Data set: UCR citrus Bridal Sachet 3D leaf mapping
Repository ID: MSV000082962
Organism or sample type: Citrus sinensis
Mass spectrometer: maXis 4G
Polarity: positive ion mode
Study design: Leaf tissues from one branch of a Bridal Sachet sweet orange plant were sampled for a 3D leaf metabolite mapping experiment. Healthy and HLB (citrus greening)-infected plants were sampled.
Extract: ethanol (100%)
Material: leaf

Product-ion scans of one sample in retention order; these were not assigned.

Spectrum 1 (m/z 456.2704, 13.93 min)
Mass = 90.974,113.138,121.063,133.066,133.089,166.093,171.063,188.069,219.122,232.096,233.168,257.133,260.177,271.152,292.167,301.163,327.192,363.173,376.205,389.180,389.216,389.700,400.210,407.199,435.213,443.249,445.796,456.269
intensity = 10,7,8,12,9,9,14,13,8,9,7,7,9,7,8,8,10,13,7,7,11,7,6,10,10,7,7,100

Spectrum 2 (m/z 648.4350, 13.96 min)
Mass = 81.032,93.073,99.081,109.102,121.011,158.974,165.091,186.129,217.159,226.952,247.823,266.169,277.215,303.246,317.890,361.235,447.322,472.016,478.287,481.256,535.323,581.364,582.370,603.355,634.420,645.380,646.456,648.442
intensity = 8,9,10,7,8,8,8,19,8,11,8,8,23,11,14,8,11,10,17,13,12,37,28,11,13,13,12,100

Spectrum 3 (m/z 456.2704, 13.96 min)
Mass = 133.096,144.075,163.071,183.021,184.890,210.116,218.068,232.131,233.196,239.152,277.062,290.125,304.190,305.115,319.215,329.160,333.885,387.166,389.216,389.715,407.170,414.964,439.126,445.287,445.790,453.205,454.181,456.271
intensity = 4,4,4,6,4,9,4,13,7,6,4,7,6,4,5,5,6,5,16,4,5,4,5,8,8,7,4,100

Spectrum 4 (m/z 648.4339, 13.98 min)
Mass = 87.046,89.057,93.072,147.070,149.092,149.142,165.095,175.111,216.917,226.957,233.186,247.832,277.215,331.224,337.180,366.288,384.091,403.257,410.753,429.323,566.351,581.362,582.365,604.418,607.395,635.630,645.371,648.431
intensity = 11,10,11,12,10,9,14,10,9,11,13,8,10,9,8,8,10,9,8,10,9,81,16,8,8,9,17,100

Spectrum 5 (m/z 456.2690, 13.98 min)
Mass = 87.047,90.975,113.129,136.134,144.059,147.070,150.069,161.020,166.093,171.065,179.098,188.104,204.109,250.881,287.156,290.143,304.198,386.990,389.220,390.261,390.714,401.069,407.208,437.357,445.274,445.768,453.783,456.268
intensity = 4,4,3,3,3,3,3,3,4,6,3,4,4,5,3,5,3,3,3,4,4,3,4,3,3,4,3,100

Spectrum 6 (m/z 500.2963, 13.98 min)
Mass = 89.060,133.085,144.076,158.961,166.090,188.104,210.118,226.958,232.132,233.189,234.186,270.150,276.157,348.215,349.175,373.189,407.202,433.242,433.737,437.238,489.309,489.809,497.253,497.315,497.824,498.255,498.317,500.296
intensity = 22,18,8,10,6,9,10,10,13,7,8,6,12,5,6,12,6,23,18,10,17,8,6,8,10,6,6,100

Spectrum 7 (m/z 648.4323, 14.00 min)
Mass = 89.060,117.090,146.107,165.090,216.928,226.953,254.141,261.185,263.206,265.167,276.878,277.213,278.097,278.228,285.206,322.260,331.734,400.760,449.320,478.279,481.260,581.368,582.384,603.416,640.922,645.363,646.466,648.435
intensity = 8,6,6,11,7,6,7,7,8,9,7,6,6,8,12,8,10,6,8,7,8,54,7,11,7,12,12,100

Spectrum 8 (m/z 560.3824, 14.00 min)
Mass = 89.059,93.048,105.071,124.079,129.989,134.090,149.956,166.091,177.119,184.895,191.107,218.926,221.131,230.040,233.197,234.193,243.161,252.162,277.209,283.182,345.751,388.256,456.267,493.250,493.317,496.803,552.867,560.378
intensity = 22,7,7,7,8,11,7,8,25,7,13,13,9,7,17,13,8,7,7,7,11,7,14,9,28,14,11,100

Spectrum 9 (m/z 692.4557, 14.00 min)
Mass = 87.049,121.064,133.084,134.090,135.119,149.984,190.902,191.106,233.190,259.109,261.229,277.218,352.891,369.157,403.243,420.883,525.263,544.310,548.380,625.331,625.395,626.398,626.505,687.395,689.402,689.726,690.436,692.460
intensity = 8,7,14,8,8,10,14,8,22,7,8,31,8,7,7,10,10,9,8,11,79,30,9,13,17,8,10,100

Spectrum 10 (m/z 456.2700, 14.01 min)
Mass = 113.132,121.068,133.058,133.082,144.078,166.093,177.110,199.126,210.120,217.103,233.192,248.133,271.165,286.983,287.143,326.208,330.162,389.216,389.721,407.212,437.354,445.283,445.723,445.800,447.245,451.231,453.793,456.270
intensity = 3,6,4,5,3,9,9,3,4,5,4,4,3,3,3,3,3,9,8,3,6,3,3,4,3,4,6,100

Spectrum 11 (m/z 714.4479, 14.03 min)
Mass = 171.061,243.120,287.145,375.197,463.251,581.364,641.356,710.493,711.497,714.447
intensity = 2,2,3,2,2,1,2,2,4,100

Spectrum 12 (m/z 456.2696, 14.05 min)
Mass = 113.131,131.067,177.110,187.952,188.110,232.129,248.864,254.136,271.156,276.155,282.176,283.178,287.812,295.136,342.775,361.234,387.968,389.204,389.231,389.724,396.109,407.204,423.209,427.278,437.251,445.279,445.777,456.267
intensity = 10,4,6,4,5,4,4,7,9,7,5,6,4,6,4,4,4,4,6,10,4,7,4,4,6,4,4,100

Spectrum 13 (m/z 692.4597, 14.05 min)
Mass = 89.058,121.065,133.084,149.087,161.081,162.126,190.903,193.085,196.991,215.041,233.186,234.202,266.911,277.220,284.869,299.118,326.816,361.234,453.331,500.301,508.260,522.307,588.873,625.393,626.394,632.373,688.401,692.456
intensity = 7,18,17,8,7,9,7,7,6,8,20,8,7,7,7,7,7,9,7,13,8,9,8,100,16,9,23,92

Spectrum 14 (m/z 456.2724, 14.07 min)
Mass = 80.947,89.067,120.005,122.982,133.080,135.118,150.929,155.077,165.094,166.082,184.894,248.126,253.871,275.114,277.216,282.184,348.719,367.198,389.179,389.214,407.203,435.210,442.276,445.274,450.319,451.248,453.794,456.269
intensity = 6,4,4,5,3,4,4,7,5,5,3,5,4,3,7,10,4,3,6,16,3,5,3,9,4,4,4,100

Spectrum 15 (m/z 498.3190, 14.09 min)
Mass = 89.065,133.086,158.966,165.087,172.067,175.120,177.114,188.105,221.137,226.953,233.188,277.219,282.181,304.192,390.271,433.255,433.744,434.245,486.812,489.244,489.304,489.812,494.320,495.229,495.261,495.321,496.268,496.319
intensity = 3,9,6,2,2,2,3,3,2,5,3,2,2,2,2,2,3,4,3,3,3,3,6,2,2,100,2,29

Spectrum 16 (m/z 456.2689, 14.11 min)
Mass = 89.059,131.067,133.076,144.076,165.086,166.089,177.111,188.104,218.928,233.189,244.003,248.134,254.140,255.058,271.894,298.173,329.903,389.211,407.215,437.244,441.305,445.282,452.263,453.301,453.733,453.784,454.209,456.272
intensity = 5,4,7,4,4,4,7,5,6,11,3,8,10,4,3,5,4,12,6,4,5,6,5,8,4,9,10,100

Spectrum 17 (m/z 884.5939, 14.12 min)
Mass = 89.059,115.075,121.062,131.054,133.084,134.088,135.082,147.080,158.964,165.090,177.112,233.189,234.195,259.198,276.241,277.219,278.220,311.303,312.302,347.162,463.252,614.750,713.437,714.442,757.469,758.462,867.581,884.591
intensity = 23,4,4,4,16,4,4,4,4,4,5,30,7,7,6,19,9,9,5,6,4,4,37,13,6,4,5,100

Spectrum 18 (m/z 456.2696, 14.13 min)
Mass = 89.058,103.038,113.134,121.064,162.995,187.114,199.115,203.942,206.895,221.129,246.110,254.134,260.162,291.147,291.229,298.168,304.192,304.702,306.176,321.915,326.708,367.197,389.210,407.203,436.223,445.281,454.216,456.270
intensity = 18,6,11,12,9,7,9,9,8,6,6,7,8,7,8,9,8,9,10,8,8,9,13,9,9,11,7,100

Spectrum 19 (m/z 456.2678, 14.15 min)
Mass = 80.948,152.961,158.957,166.092,177.116,183.107,233.193,250.046,255.935,270.152,277.216,282.186,307.117,321.239,327.043,341.854,352.807,363.177,389.220,389.705,396.064,407.205,441.313,445.282,445.778,453.801,454.220,456.271
intensity = 4,4,5,5,8,5,4,4,5,7,4,8,4,4,4,4,6,5,8,9,5,6,4,5,5,10,7,100

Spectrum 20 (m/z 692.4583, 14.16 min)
Mass = 158.970,165.093,199.096,202.079,206.124,210.117,222.141,233.195,255.152,260.078,288.970,326.878,494.908,514.819,526.290,537.339,559.866,588.878,624.902,625.340,625.385,626.406,627.414,688.440,689.347,689.394,690.396,692.457
intensity = 5,5,5,5,5,6,7,17,7,5,5,9,6,5,7,8,5,5,5,9,76,26,9,5,5,5,6,100

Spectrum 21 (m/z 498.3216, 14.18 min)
Mass = 89.060,113.131,121.062,133.087,165.089,177.113,221.140,226.952,232.133,233.192,234.191,261.215,277.218,304.197,321.248,326.210,345.746,348.219,433.247,433.749,487.337,489.316,489.810,489.835,494.311,495.319,496.250,496.325
intensity = 3,3,5,9,2,2,2,6,3,3,3,2,5,3,3,3,2,2,4,3,3,4,4,2,3,100,3,17

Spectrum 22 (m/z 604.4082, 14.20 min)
Mass = 80.055,89.065,91.075,106.958,133.085,155.173,158.961,165.093,167.099,173.100,184.883,205.111,212.087,219.185,233.190,239.149,272.117,277.218,298.973,306.206,348.222,500.291,500.417,537.346,538.339,539.345,596.885,604.407
intensity = 6,8,6,5,34,5,6,13,6,5,6,6,7,6,19,6,6,31,9,7,7,7,6,21,13,6,10,100

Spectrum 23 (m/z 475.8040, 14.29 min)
Mass = 89.059,90.061,121.062,133.085,135.082,188.099,204.107,209.118,263.216,277.215,305.207,345.737,371.238,400.245,408.747,409.250,409.751,411.222,411.732,412.228,451.222,459.238,459.279,460.274,464.882,467.295,472.765,475.804
intensity = 72,28,38,85,27,72,29,42,32,100,26,22,26,38,31,50,33,29,55,28,25,28,85,41,27,69,31,68

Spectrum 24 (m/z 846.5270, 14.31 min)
Mass = 133.091,162.998,171.065,195.972,199.098,233.179,246.106,287.143,311.297,312.296,450.753,509.249,523.264,611.328,625.376,669.417,713.446,714.446,757.486,773.435,774.429,842.561,842.662,843.553,843.684,844.586,844.683,846.525
intensity = 3,2,2,2,4,2,2,2,26,8,2,2,3,4,4,3,15,6,3,2,4,8,9,7,8,2,5,100

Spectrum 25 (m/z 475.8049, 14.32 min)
Mass = 80.949,89.062,107.970,121.065,133.087,165.095,166.092,177.128,188.102,221.134,233.190,261.182,277.216,287.159,310.215,408.760,411.233,411.729,412.222,459.281,460.282,464.817,465.312,467.285,467.793,473.337,474.293,475.811
intensity = 17,50,26,20,98,42,43,34,36,27,41,19,33,19,20,23,33,45,21,100,23,18,42,41,35,47,23,52

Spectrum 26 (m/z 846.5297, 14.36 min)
Mass = 89.058,121.068,133.086,215.090,233.184,243.124,259.104,287.149,299.057,311.295,331.178,359.209,419.227,507.282,523.277,567.282,595.323,713.447,714.447,715.449,807.990,825.539,842.570,842.673,843.565,843.679,844.566,846.525
intensity = 2,3,4,5,3,5,2,5,2,16,5,2,6,3,4,3,4,19,5,2,2,3,11,3,4,5,3,100

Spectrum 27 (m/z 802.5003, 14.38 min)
Mass = 199.092,233.194,234.192,243.121,259.114,271.151,287.143,311.294,312.297,315.174,331.177,375.193,391.194,463.245,464.248,479.231,523.269,551.304,669.416,729.386,731.401,798.548,798.642,799.434,799.544,799.647,800.656,802.500
intensity = 3,3,2,4,4,4,2,18,3,2,3,4,2,2,2,2,2,5,9,3,2,8,12,2,4,6,4,100

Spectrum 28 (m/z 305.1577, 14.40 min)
Mass = 91.053,119.009,212.237,303.143,305.157
intensity = 4,2,2,14,100

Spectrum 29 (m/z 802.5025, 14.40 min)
Mass = 121.064,133.090,171.065,199.096,216.098,227.125,234.193,243.121,257.138,271.154,287.152,311.297,315.179,347.166,375.202,435.227,463.256,551.299,567.293,669.417,670.429,729.406,781.522,798.549,798.644,799.491,799.666,802.500
intensity = 2,2,2,4,2,2,2,3,2,2,2,13,2,2,3,2,3,3,2,4,2,4,2,9,6,2,4,100

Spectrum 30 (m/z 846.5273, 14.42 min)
Mass = 89.061,121.069,158.974,162.997,199.097,215.091,287.151,306.125,311.293,331.170,397.875,419.230,479.242,611.318,713.446,714.452,758.474,758.518,825.538,842.575,842.665,843.472,843.522,843.580,843.685,844.509,844.598,846.531
intensity = 3,2,2,2,4,5,4,2,3,3,2,5,3,3,14,5,2,2,2,12,3,2,3,3,2,2,4,100
